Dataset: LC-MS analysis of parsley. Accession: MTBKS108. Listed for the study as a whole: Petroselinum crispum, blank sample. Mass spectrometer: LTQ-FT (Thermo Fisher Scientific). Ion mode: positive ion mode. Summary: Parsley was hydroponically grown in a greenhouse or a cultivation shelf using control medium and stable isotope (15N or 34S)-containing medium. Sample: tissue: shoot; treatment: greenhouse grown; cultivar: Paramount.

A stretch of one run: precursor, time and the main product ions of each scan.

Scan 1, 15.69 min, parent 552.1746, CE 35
{"mz": [246.8872, 254.9187, 324.0200, 360.0013, 370.1845, 415.0851, 423.0215, 454.2171, 456.0034, 475.4281, 519.5252, 534.1223],
 "intensity": [6, 8, 18, 51, 13, 13, 100, 17, 40, 19, 11, 66]}

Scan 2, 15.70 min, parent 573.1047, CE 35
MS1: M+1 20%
{"mz": [321.0325, 363.0897, 375.0408, 381.0222, 393.0836, 399.2531, 411.0982, 438.9713, 453.1473, 467.0554, 469.1392, 501.1860, 537.0854, 555.1608],
 "intensity": [29, 7, 9, 91, 9, 25, 43, 20, 45, 8, 7, 8, 46, 100]}

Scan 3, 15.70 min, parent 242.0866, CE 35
{"mz": [84.0017, 84.9961, 128.0114, 129.0216, 144.1151, 182.0663, 188.9828, 196.0560, 197.1485, 213.0236, 214.1694, 223.1651, 224.0327, 224.9149],
 "intensity": [21, 4, 28, 6, 19, 4, 5, 100, 30, 8, 5, 5, 43, 12]}

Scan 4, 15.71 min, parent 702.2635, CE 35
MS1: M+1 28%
{"mz": [210.0317, 465.8805, 480.1928, 512.1765, 536.0664, 652.0914, 655.8475, 684.0240],
 "intensity": [13, 24, 32, 20, 100, 34, 44, 11]}

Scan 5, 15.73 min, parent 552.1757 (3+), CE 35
{"mz": [223.9106, 282.0156, 316.1804, 331.0907, 356.8420, 359.8155, 423.2756, 432.1475, 436.5288, 453.9617, 462.0561, 516.1609, 534.5803, 583.1852],
 "intensity": [11, 14, 11, 14, 18, 14, 100, 20, 15, 33, 17, 13, 32, 8]}

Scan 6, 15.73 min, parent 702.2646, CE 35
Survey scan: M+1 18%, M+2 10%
{"mz": [360.0790, 433.9691, 492.7820, 509.7901, 510.9390, 516.3900, 536.0375, 609.0967, 626.0301, 683.9673],
 "intensity": [71, 100, 29, 74, 47, 35, 90, 24, 32, 71]}

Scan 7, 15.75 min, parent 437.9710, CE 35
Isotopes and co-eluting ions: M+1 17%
{"mz": [393.9550, 420.0482],
 "intensity": [100, 10]}

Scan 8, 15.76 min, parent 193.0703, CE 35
{"mz": [146.9304, 156.9617, 164.9024, 174.8451],
 "intensity": [100, 56, 6, 50]}

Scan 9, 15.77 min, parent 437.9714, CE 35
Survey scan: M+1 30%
{"mz": [393.9250, 419.1387, 419.9636],
 "intensity": [100, 3, 11]}

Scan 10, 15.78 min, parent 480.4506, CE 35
{"mz": [272.0486, 305.1434, 317.8736, 346.9864, 351.2203, 383.7643, 405.2082, 417.2271, 419.9315, 421.1686, 434.2488, 436.0944, 444.1953, 462.1433],
 "intensity": [12, 13, 18, 13, 36, 68, 23, 13, 19, 17, 15, 18, 34, 100]}

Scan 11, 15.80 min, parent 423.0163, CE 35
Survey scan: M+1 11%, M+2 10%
{"mz": [231.0992, 243.1217, 315.0337, 317.0212, 318.6904, 332.8799, 334.9928, 360.9859, 362.9022, 379.2428, 387.2191, 391.1627, 403.4366, 405.0499],
 "intensity": [8, 4, 5, 14, 4, 8, 4, 14, 4, 17, 7, 4, 3, 100]}

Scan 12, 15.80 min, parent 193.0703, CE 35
{"mz": [128.9946, 138.9761, 146.8243, 156.8835, 164.9053, 174.8658],
 "intensity": [6, 3, 100, 56, 6, 66]}

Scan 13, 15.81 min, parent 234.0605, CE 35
{"mz": [100.0967, 116.1362, 121.9831, 145.0397, 176.9368, 182.9427, 188.0451, 190.1255, 191.9874, 198.0698, 210.9094, 215.1092, 216.0613, 217.1192],
 "intensity": [6, 6, 36, 9, 7, 7, 36, 6, 13, 7, 10, 10, 100, 21]}

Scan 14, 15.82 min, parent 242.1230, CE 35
{"mz": [84.0165, 98.0325, 127.9921, 129.0888, 144.0816, 182.1137, 188.9926, 196.0723, 197.0216, 200.1126, 207.1234, 213.1779, 223.9989, 224.8142],
 "intensity": [19, 5, 26, 8, 10, 6, 10, 73, 35, 4, 5, 6, 100, 29]}

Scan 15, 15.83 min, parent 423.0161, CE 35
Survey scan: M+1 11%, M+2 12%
{"mz": [231.0552, 276.1152, 277.1401, 317.2070, 343.1217, 361.1574, 362.7663, 369.2320, 379.2613, 387.1277, 391.1587, 405.0440],
 "intensity": [10, 3, 4, 8, 5, 15, 9, 4, 10, 13, 9, 100]}

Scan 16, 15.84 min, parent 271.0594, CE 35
{"mz": [119.0479, 120.9625, 144.9571, 153.0253, 203.0205, 225.0775, 226.1786, 229.0395, 230.0774, 240.7952, 243.1659, 252.0919, 253.1459, 271.0569],
 "intensity": [3, 3, 4, 37, 16, 8, 4, 12, 4, 3, 3, 10, 11, 100]}

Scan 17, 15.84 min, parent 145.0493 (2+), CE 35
{"mz": [99.0112, 126.9230],
 "intensity": [23, 100]}

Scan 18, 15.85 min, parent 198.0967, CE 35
{"mz": [68.9309, 71.9305, 80.9518, 82.9460, 93.0148, 95.0781, 97.0249, 99.9080, 106.9542, 111.0634, 114.0370, 120.9951, 127.9957, 180.0693],
 "intensity": [54, 28, 61, 73, 39, 43, 100, 34, 64, 42, 30, 55, 32, 71]}

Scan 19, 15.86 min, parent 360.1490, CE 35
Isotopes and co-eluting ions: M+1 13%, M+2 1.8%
{"mz": [126.8990, 144.9102, 162.8919, 179.8800, 198.0358, 258.9735, 288.8466, 306.8700, 324.0674, 324.9222, 342.1700, 342.9169],
 "intensity": [5, 5, 6, 6, 6, 5, 15, 14, 15, 100, 16, 70]}

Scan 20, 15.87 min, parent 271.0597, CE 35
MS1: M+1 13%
{"mz": [119.0181, 144.9612, 152.9419, 154.0052, 203.0126, 210.2433, 211.1246, 224.9940, 226.0884, 229.0864, 241.0229, 243.1058, 252.0710, 253.1470],
 "intensity": [9, 10, 100, 5, 25, 3, 7, 11, 5, 23, 9, 8, 36, 29]}

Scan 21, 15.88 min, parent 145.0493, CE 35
{"mz": [98.9263, 126.9162],
 "intensity": [24, 100]}

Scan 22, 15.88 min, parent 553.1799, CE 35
{"mz": [350.0623, 358.7032, 360.9601, 371.2213, 380.2007, 391.2368, 407.0206, 420.3447, 423.8777, 439.3689, 455.0898, 481.1284, 509.0470, 535.1932],
 "intensity": [8, 6, 17, 5, 10, 15, 14, 9, 7, 3, 100, 6, 12, 5]}

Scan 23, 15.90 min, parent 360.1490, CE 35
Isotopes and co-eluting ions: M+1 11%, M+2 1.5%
{"mz": [126.9444, 162.8672, 180.0056, 198.0718, 276.2534, 276.8828, 288.9009, 306.7760, 324.1996, 324.8015, 341.1225, 342.1496, 342.9287],
 "intensity": [4, 3, 4, 4, 3, 4, 18, 13, 23, 100, 3, 18, 78]}

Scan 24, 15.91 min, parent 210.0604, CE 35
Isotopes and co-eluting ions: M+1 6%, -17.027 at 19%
{"mz": [104.9495, 120.9430, 122.8868, 138.8848, 192.9685, 193.9186],
 "intensity": [14, 5, 4, 5, 100, 9]}

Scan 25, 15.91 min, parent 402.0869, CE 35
{"mz": [145.0904, 147.0298, 204.9966, 234.1257, 237.0503, 270.2961, 280.2355, 297.0971, 324.0592, 339.1884, 348.9208, 384.2447, 385.1272, 386.0581],
 "intensity": [12, 15, 100, 9, 12, 16, 14, 9, 17, 15, 27, 87, 46, 13]}

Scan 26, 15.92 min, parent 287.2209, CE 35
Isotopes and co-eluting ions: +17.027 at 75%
{"mz": [123.9602, 124.9763, 174.8531, 197.2328, 203.0494, 206.0012, 213.0282, 223.1345, 225.0643, 241.1479, 243.0765, 268.8662, 270.1356, 278.0571],
 "intensity": [48, 59, 30, 34, 100, 100, 23, 33, 90, 31, 22, 76, 21, 28]}

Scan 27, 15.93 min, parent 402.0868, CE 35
{"mz": [134.0348, 180.9445, 205.0050, 211.2229, 270.3135, 287.0570, 294.1896, 298.3035, 334.2795, 358.7204, 371.9150, 374.8077, 384.2951, 385.1515],
 "intensity": [29, 19, 79, 27, 27, 17, 20, 44, 54, 17, 20, 30, 90, 100]}

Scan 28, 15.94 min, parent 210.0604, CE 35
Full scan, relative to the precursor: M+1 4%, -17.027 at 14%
{"mz": [104.8964, 120.9809, 122.9174, 138.9038, 192.9804, 193.8391],
 "intensity": [11, 4, 4, 5, 100, 9]}

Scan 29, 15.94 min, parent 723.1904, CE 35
{"mz": [301.1031, 452.5703, 531.3237],
 "intensity": [87, 100, 79]}

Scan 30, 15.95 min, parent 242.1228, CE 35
{"mz": [84.0333, 128.0295, 129.1172, 143.9875, 167.9087, 182.1268, 188.7781, 196.0272, 197.1270, 199.9855, 205.7854, 206.9092, 223.9912, 225.0254],
 "intensity": [21, 19, 5, 12, 6, 5, 10, 66, 31, 6, 5, 19, 100, 31]}

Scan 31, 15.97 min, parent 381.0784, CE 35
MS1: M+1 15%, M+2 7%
{"mz": [175.0791, 202.0439, 219.0567, 220.1526, 253.1615, 276.1157, 320.0200, 322.0760, 336.0074, 337.1016, 338.0268, 345.8771, 363.9109, 365.1214],
 "intensity": [4, 23, 18, 5, 10, 13, 13, 5, 5, 7, 5, 9, 100, 7]}

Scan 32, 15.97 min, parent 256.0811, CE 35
{"mz": [123.9334, 238.0688],
 "intensity": [100, 6]}

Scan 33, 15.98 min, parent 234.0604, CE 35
{"mz": [121.9201, 145.0315, 146.1589, 159.9262, 172.0165, 188.0690, 190.0801, 191.1353, 191.9803, 192.8414, 198.1233, 205.9798, 216.0636, 217.0259],
 "intensity": [22, 5, 4, 7, 12, 15, 12, 7, 8, 7, 13, 34, 100, 23]}

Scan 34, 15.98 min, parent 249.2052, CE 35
{"mz": [100.9348, 114.9361, 117.0579, 120.0328, 160.9597, 172.9411, 175.0853, 189.0359, 193.0716, 203.0725, 212.8712, 220.9958, 231.0279, 232.1641],
 "intensity": [5, 32, 12, 3, 3, 100, 8, 6, 6, 11, 4, 4, 65, 8]}

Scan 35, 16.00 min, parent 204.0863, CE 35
{"mz": [59.9325, 95.8931, 113.9182, 126.0791, 137.9702, 144.0317, 144.9969, 149.9675, 155.9909, 158.0207, 168.0722, 172.0600, 186.0884, 187.0615],
 "intensity": [37, 18, 56, 48, 19, 21, 38, 9, 26, 34, 71, 17, 100, 10]}

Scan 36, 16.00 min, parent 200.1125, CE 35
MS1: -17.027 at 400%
{"mz": [97.0959, 121.9054, 126.1516, 139.9979, 141.9436, 143.8184, 152.1522, 154.0522, 158.9845, 163.9881, 170.0096, 172.1505, 181.9790, 183.0302],
 "intensity": [4, 8, 6, 6, 4, 4, 14, 19, 4, 10, 5, 12, 100, 26]}

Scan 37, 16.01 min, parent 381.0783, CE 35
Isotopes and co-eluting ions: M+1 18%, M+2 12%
{"mz": [201.0457, 219.0134, 220.0415, 236.1905, 251.1152, 253.0409, 275.9578, 281.0116, 291.9536, 320.0270, 335.8787, 338.0430, 346.0788, 364.0139],
 "intensity": [16, 4, 10, 4, 4, 16, 7, 4, 4, 10, 4, 6, 10, 100]}

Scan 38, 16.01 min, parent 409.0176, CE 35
{"mz": [274.9240, 318.8620, 347.0035, 362.8999, 373.0624, 391.0327],
 "intensity": [4, 12, 10, 9, 4, 100]}

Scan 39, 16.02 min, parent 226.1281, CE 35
{"mz": [120.1100, 162.8778, 180.0472, 190.8890, 198.0348, 208.0235, 208.8506, 210.0089],
 "intensity": [3, 7, 10, 13, 7, 59, 100, 4]}

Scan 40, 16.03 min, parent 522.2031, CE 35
{"mz": [179.0235, 300.1936, 306.7113, 324.8939, 341.7846, 343.0992, 372.9340, 423.9119, 451.0885, 480.5358, 485.6501, 487.0367, 503.7990, 504.5994],
 "intensity": [10, 4, 7, 100, 10, 22, 12, 11, 5, 5, 12, 29, 26, 22]}

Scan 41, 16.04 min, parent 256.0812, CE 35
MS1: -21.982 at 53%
{"mz": [123.9641, 130.0357, 238.0716],
 "intensity": [100, 3, 4]}

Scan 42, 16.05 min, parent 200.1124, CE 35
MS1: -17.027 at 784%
{"mz": [111.8893, 122.0648, 125.9794, 127.1089, 135.8873, 138.0001, 140.0507, 152.0252, 153.9664, 159.0757, 164.0567, 172.0513, 181.9704, 183.0743],
 "intensity": [8, 8, 10, 6, 6, 5, 6, 20, 27, 6, 16, 18, 100, 28]}

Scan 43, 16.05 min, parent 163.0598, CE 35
{"mz": [88.9794, 103.0099, 104.9279, 107.1225, 115.9609, 117.0787, 120.1627, 121.0720, 126.8954, 131.0526, 132.9056, 134.8468, 144.9646, 148.8727],
 "intensity": [25, 26, 26, 56, 9, 100, 13, 26, 15, 6, 7, 52, 82, 5]}

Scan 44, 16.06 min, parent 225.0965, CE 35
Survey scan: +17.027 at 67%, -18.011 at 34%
{"mz": [86.9564, 99.9831, 104.9993, 119.0157, 146.9567, 179.0488, 181.0771, 182.9709, 183.9592, 189.1957, 193.0572, 207.0156, 207.9719, 209.0625],
 "intensity": [8, 4, 20, 8, 19, 15, 6, 7, 10, 7, 6, 100, 23, 45]}

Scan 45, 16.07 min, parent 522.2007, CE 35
{"mz": [163.0847, 268.2271, 270.8516, 312.2060, 324.9238, 331.2913, 342.8376, 355.0497, 424.0493, 438.6753, 467.9601, 485.7498, 486.7104, 504.6112],
 "intensity": [7, 4, 4, 5, 100, 7, 48, 10, 95, 7, 15, 22, 14, 62]}

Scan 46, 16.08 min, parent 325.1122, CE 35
{"mz": [268.1566, 269.2257],
 "intensity": [100, 22]}

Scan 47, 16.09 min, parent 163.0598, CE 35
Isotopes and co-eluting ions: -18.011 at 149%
{"mz": [84.9241, 89.0095, 90.8805, 100.9403, 103.0174, 107.0372, 114.8588, 116.9209, 121.0678, 127.1653, 131.0991, 134.9283, 145.0325],
 "intensity": [4, 30, 5, 5, 13, 100, 7, 98, 40, 10, 16, 56, 100]}

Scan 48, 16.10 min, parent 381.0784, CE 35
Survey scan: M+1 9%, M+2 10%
{"mz": [201.0579, 219.0017, 251.0428, 252.0755, 274.9106, 290.8604, 318.9844, 344.8203, 362.9121],
 "intensity": [17, 21, 11, 4, 13, 12, 28, 10, 100]}

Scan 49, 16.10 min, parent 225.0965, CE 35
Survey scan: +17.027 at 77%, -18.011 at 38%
{"mz": [104.9304, 118.9646, 137.0305, 147.0248, 165.1253, 179.1396, 184.0817, 189.1152, 197.1823, 206.9948, 208.1489, 209.0823, 211.0817, 215.9254],
 "intensity": [6, 10, 5, 9, 4, 11, 4, 9, 8, 100, 22, 32, 4, 8]}

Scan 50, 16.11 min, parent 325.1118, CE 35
{"mz": [268.1317, 269.1845],
 "intensity": [100, 20]}

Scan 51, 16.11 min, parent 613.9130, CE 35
{"mz": [271.0510, 319.3649, 422.0591, 466.3729, 481.4455, 484.0480, 484.9787, 515.7851, 549.8353, 595.2728, 596.2337, 597.6811],
 "intensity": [27, 15, 42, 17, 44, 100, 61, 12, 29, 40, 83, 41]}

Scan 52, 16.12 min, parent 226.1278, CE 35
{"mz": [144.0997, 162.8916, 180.0944, 190.2265, 190.9014, 193.0826, 208.1332, 208.8976],
 "intensity": [5, 9, 12, 7, 11, 5, 76, 100]}

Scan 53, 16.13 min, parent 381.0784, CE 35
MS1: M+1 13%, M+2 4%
{"mz": [201.0240, 219.0388, 233.2081, 251.1590, 252.1093, 274.9332, 291.0005, 319.0957, 321.0728, 344.9941, 362.9772],
 "intensity": [34, 33, 4, 25, 6, 12, 5, 20, 5, 10, 100]}

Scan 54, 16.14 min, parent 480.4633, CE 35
{"mz": [248.1111, 258.8298, 264.1277, 307.1983, 318.1959, 327.0463, 375.8778, 383.0746, 392.2467, 393.1736, 421.2972, 436.2152, 462.1018, 463.0410],
 "intensity": [25, 21, 16, 33, 33, 16, 17, 28, 34, 21, 20, 74, 100, 20]}

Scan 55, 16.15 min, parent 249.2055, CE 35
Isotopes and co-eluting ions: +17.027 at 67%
{"mz": [100.8844, 115.0014, 116.8951, 150.8951, 172.9513, 174.9075, 189.0222, 190.9715, 193.0151, 202.8626, 213.0229, 220.9331, 231.0037, 231.9780],
 "intensity": [5, 30, 16, 3, 100, 9, 5, 3, 6, 10, 8, 4, 66, 11]}

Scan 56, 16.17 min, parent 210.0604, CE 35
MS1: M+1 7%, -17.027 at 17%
{"mz": [174.9910, 192.8714],
 "intensity": [5, 100]}

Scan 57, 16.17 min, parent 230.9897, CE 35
{"mz": [110.9917, 142.0832, 142.9983, 146.9883, 159.1074, 169.1505, 171.0582, 183.9107, 185.0927, 195.0594, 203.0632, 212.1201, 213.0978, 214.0486],
 "intensity": [35, 16, 41, 26, 47, 15, 18, 18, 27, 18, 15, 100, 86, 54]}

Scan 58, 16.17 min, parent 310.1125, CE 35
{"mz": [118.0783, 127.0098, 130.1519, 136.1131, 164.0843, 180.0711, 181.0602, 214.0956, 220.0744, 235.1462, 264.0018, 269.0833, 292.1383, 293.2495],
 "intensity": [100, 6, 6, 5, 12, 6, 39, 5, 7, 6, 11, 8, 42, 9]}

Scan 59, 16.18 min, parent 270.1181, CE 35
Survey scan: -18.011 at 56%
{"mz": [119.0324, 120.9174, 144.9927, 152.8869, 163.0089, 203.0310, 210.9634, 225.0790, 229.1021, 233.2749, 240.0234, 251.3109, 252.0692, 252.9239],
 "intensity": [12, 8, 9, 100, 9, 15, 8, 26, 34, 11, 52, 31, 88, 17]}

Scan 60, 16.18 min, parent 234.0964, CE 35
{"mz": [105.0001, 115.9942, 122.0767, 164.2025, 172.0208, 187.9956, 189.1412, 190.0157, 197.9933, 201.9919, 204.0594, 206.2071, 215.9588, 216.9974],
 "intensity": [9, 6, 20, 8, 8, 23, 8, 14, 13, 6, 6, 24, 100, 19]}

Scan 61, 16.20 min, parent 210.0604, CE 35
{"mz": [174.8957, 192.9736],
 "intensity": [6, 100]}

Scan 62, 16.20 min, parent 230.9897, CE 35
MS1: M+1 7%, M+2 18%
{"mz": [111.0003, 129.9180, 141.9840, 146.9910, 159.0348, 168.1764, 171.0013, 183.9872, 184.9612, 203.2064, 212.0710, 213.1009, 214.1991, 222.1287],
 "intensity": [37, 17, 27, 18, 69, 15, 11, 17, 54, 23, 100, 82, 88, 13]}

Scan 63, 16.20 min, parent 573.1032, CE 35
{"mz": [261.0083, 321.1926, 381.2653, 393.0483, 411.2418, 423.1334, 439.1714, 453.2660, 469.1219, 536.9370, 543.0995, 554.5541, 555.2151, 557.2476],
 "intensity": [17, 17, 66, 24, 46, 16, 44, 14, 11, 19, 11, 17, 100, 21]}

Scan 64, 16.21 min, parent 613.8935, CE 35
{"mz": [209.1364, 271.0627, 274.0818, 355.0284, 386.9964, 421.9250, 428.8632, 431.0905, 434.2252, 440.1978, 450.8894, 484.1704, 485.3093, 578.2176],
 "intensity": [23, 100, 82, 88, 57, 86, 65, 45, 28, 36, 60, 23, 38, 28]}

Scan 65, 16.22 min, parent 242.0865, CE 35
{"mz": [83.8936, 128.0786, 129.1351, 144.0336, 145.1118, 182.1328, 188.9625, 196.0361, 197.1070, 205.8581, 206.7959, 213.1032, 223.9026, 224.9309],
 "intensity": [24, 33, 5, 15, 4, 4, 6, 100, 18, 3, 6, 5, 52, 16]}

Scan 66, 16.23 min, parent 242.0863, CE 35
{"mz": [83.9028, 128.0256, 144.0919, 158.0599, 168.0715, 182.0353, 183.1535, 188.7937, 196.0638, 197.0683, 207.0347, 214.1441, 223.9231, 224.8982],
 "intensity": [20, 26, 14, 4, 4, 5, 5, 6, 100, 19, 5, 4, 54, 14]}

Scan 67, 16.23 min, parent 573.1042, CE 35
{"mz": [302.9736, 320.9023, 349.2095, 381.1730, 393.1119, 411.0754, 438.7651, 453.0852, 461.4342, 469.1635, 489.1827, 492.8069, 537.1655, 555.0918],
 "intensity": [15, 18, 15, 88, 11, 39, 12, 85, 11, 9, 11, 13, 66, 100]}

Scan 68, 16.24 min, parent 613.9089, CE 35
{"mz": [227.2281, 272.0417, 358.0429, 404.0577, 431.9426, 438.0895, 450.8413, 451.8313, 484.1847, 522.0751, 596.1292],
 "intensity": [20, 35, 8, 13, 10, 17, 10, 12, 100, 15, 62]}

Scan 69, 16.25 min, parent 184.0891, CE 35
{"mz": [59.9473, 86.0258, 112.0523, 114.1105, 124.9171, 130.0482, 138.0930, 138.8596, 140.0425, 142.9523, 148.0659, 155.9774, 161.0344, 166.0352],
 "intensity": [13, 65, 18, 7, 10, 6, 10, 8, 16, 7, 15, 20, 6, 100]}

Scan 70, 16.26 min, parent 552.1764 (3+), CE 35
{"mz": [221.0541, 299.9047, 360.1423, 368.1046, 372.2875, 378.1834, 418.0133, 454.2704, 462.0480, 477.2762, 497.0555, 507.8571, 533.8257, 535.4100],
 "intensity": [30, 43, 89, 28, 44, 52, 40, 42, 71, 34, 31, 26, 100, 77]}

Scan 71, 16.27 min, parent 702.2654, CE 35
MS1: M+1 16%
{"mz": [336.7553, 338.1985, 403.9332, 535.0628, 535.9893, 538.0728, 540.0441, 658.0320, 684.3864],
 "intensity": [32, 41, 38, 64, 27, 41, 24, 32, 100]}

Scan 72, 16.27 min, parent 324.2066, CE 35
{"mz": [212.0161, 268.1783],
 "intensity": [3, 100]}

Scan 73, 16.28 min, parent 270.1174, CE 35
{"mz": [118.9820, 120.9706, 144.9512, 152.9698, 163.0538, 181.8910, 203.0599, 225.1096, 229.1360, 240.0876, 243.1697, 251.1342, 252.0756, 252.8544],
 "intensity": [8, 8, 10, 100, 6, 7, 10, 21, 28, 30, 6, 26, 66, 6]}

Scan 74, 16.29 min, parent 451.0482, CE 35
{"mz": [245.2304, 288.8452, 301.1699, 317.1902, 352.9467, 358.7847, 361.1297, 369.8159, 388.7409, 391.1896, 405.1664, 407.1864, 419.0307, 432.9153],
 "intensity": [37, 8, 18, 21, 9, 17, 7, 11, 14, 52, 19, 25, 8, 100]}

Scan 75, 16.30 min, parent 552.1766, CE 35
{"mz": [191.9797, 233.8461, 300.1063, 420.1417, 422.9189, 460.9003, 473.4237, 534.6594],
 "intensity": [23, 23, 34, 52, 57, 56, 100, 61]}

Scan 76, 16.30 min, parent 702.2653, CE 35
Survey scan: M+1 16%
{"mz": [403.8104, 491.7443, 510.0310, 536.1329],
 "intensity": [100, 58, 58, 68]}

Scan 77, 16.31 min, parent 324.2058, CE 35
{"mz": [268.1549],
 "intensity": [100]}

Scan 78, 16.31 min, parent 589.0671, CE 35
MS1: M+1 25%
{"mz": [276.8640, 306.9428, 318.9349, 337.0314, 366.9467, 391.0369, 397.0034, 409.0253, 427.0510, 571.0008],
 "intensity": [13, 19, 5, 6, 19, 12, 26, 60, 100, 10]}

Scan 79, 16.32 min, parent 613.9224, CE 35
{"mz": [197.0243, 355.2874, 421.1707, 431.2107, 434.0766, 438.1191, 451.3749, 452.1229, 482.2289, 484.2979, 485.1547, 493.1255, 594.3040, 597.3132],
 "intensity": [44, 37, 44, 74, 20, 50, 18, 99, 29, 47, 54, 23, 29, 100]}

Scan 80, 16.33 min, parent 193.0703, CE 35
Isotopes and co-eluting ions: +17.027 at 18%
{"mz": [128.9113, 146.8819, 156.9640, 164.1365, 164.8761, 174.9799],
 "intensity": [8, 100, 56, 3, 9, 41]}

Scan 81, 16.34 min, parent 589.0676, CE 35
{"mz": [276.9757, 306.8613, 319.0620, 336.9938, 366.9398, 390.9318, 396.9777, 409.0508, 427.0753, 545.1185, 570.9081],
 "intensity": [13, 29, 5, 6, 30, 14, 24, 73, 100, 3, 9]}

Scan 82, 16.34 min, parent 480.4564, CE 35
{"mz": [267.9634, 289.0879, 318.1732, 333.0302, 346.2452, 351.1556, 380.0802, 382.1863, 383.1566, 384.1506, 396.8996, 413.7591, 436.2292, 462.2238],
 "intensity": [49, 99, 88, 34, 33, 53, 33, 93, 77, 42, 29, 100, 56, 69]}

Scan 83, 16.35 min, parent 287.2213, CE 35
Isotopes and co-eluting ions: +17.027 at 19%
{"mz": [123.8879, 125.0133, 145.1100, 174.9513, 202.0345, 203.0391, 206.0640, 215.2159, 222.8752, 224.9020, 241.0887, 258.9981, 269.1310, 278.2551],
 "intensity": [89, 100, 9, 19, 20, 71, 47, 10, 25, 38, 23, 17, 91, 15]}

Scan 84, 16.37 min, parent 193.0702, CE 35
{"mz": [128.9693, 146.8518, 156.8646, 164.9480, 174.8761],
 "intensity": [6, 100, 56, 8, 44]}

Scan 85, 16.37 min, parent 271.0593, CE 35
{"mz": [119.0267, 121.0251, 144.9399, 152.9406, 154.0544, 177.1096, 203.0478, 225.0854, 226.0433, 229.0789, 230.0190, 243.1333, 252.0671, 253.1587],
 "intensity": [17, 7, 16, 100, 9, 10, 58, 11, 8, 32, 11, 12, 42, 31]}

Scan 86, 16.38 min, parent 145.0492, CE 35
{"mz": [98.9263, 126.9219],
 "intensity": [25, 100]}

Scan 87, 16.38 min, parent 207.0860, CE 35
{"mz": [88.9702, 126.9441, 128.9230, 132.9637, 144.9373, 146.8665, 150.9775, 160.8650, 170.9913, 175.0228, 179.0470, 183.8166, 188.9559, 191.1262],
 "intensity": [15, 16, 15, 45, 34, 11, 100, 23, 11, 14, 19, 12, 83, 16]}

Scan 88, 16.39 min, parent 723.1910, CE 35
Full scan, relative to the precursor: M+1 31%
{"mz": [380.8005, 498.4189, 530.9452, 560.9141, 588.8106],
 "intensity": [19, 43, 100, 41, 43]}

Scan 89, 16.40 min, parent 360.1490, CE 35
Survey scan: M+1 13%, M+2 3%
{"mz": [144.9137, 162.9642, 179.9774, 197.9630, 289.0180, 306.8376, 325.1419, 341.3986, 342.1998, 342.8797],
 "intensity": [3, 6, 5, 8, 16, 15, 46, 5, 13, 100]}

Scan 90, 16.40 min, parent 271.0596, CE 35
{"mz": [119.0250, 120.9032, 145.0618, 153.0153, 154.0108, 163.0152, 203.0725, 211.1581, 225.1131, 228.9895, 229.9882, 243.1265, 252.1271, 253.1959],
 "intensity": [10, 9, 18, 100, 10, 8, 35, 11, 18, 45, 20, 10, 47, 37]}

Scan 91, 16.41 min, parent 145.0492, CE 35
{"mz": [98.8936, 126.9223],
 "intensity": [25, 100]}
